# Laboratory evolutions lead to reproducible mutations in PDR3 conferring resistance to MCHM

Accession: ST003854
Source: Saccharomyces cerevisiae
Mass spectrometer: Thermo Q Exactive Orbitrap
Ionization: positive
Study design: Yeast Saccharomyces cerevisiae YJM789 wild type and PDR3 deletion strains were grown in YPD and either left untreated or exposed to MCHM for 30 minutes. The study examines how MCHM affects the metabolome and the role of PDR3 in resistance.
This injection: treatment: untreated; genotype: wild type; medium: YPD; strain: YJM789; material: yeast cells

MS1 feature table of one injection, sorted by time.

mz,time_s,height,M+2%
171.186,78,1.6e6,-
149.071,78,3.6e5,-
229.093,78,3.6e5,-
492.207,78,3.2e5,-
115.075,78,3.0e5,-
262.038,78,2.7e5,-
233.079,78,1.9e5,-
289.154,78,1.6e5,-
365.157,78,1.5e5,-
149.024,78,1.5e5,-
201.991,78,1.3e5,-
254.161,78,1.2e5,-
103.125,78,1.0e5,-
453.167,78,9.6e4,-
71.069,78,8.7e4,-
371.156,79,1.1e6,-
262.098,79,5.7e5,-
393.138,79,2.9e5,-
136.048,80,1.8e6,-
74.061,80,1.7e6,-
145.076,80,7.6e5,-
110.522,80,4.5e5,-
194.118,80,4.3e5,-
160.525,80,1.9e5,-
302.150,80,1.8e5,-
137.071,80,1.8e5,-
193.134,80,1.2e5,-
129.085,80,1.1e5,-
142.939,80,9.8e4,-
127.098,81,8.5e5,-
307.033,81,5.5e5,-
385.183,81,5.3e5,-
145.109,81,4.8e5,-
132.033,81,3.5e5,-
180.539,81,3.3e5,-
170.533,81,2.4e5,-
160.026,81,2.3e5,-
213.983,81,2.2e5,-
504.212,81,2.2e5,-
175.119,81,1.4e5,-
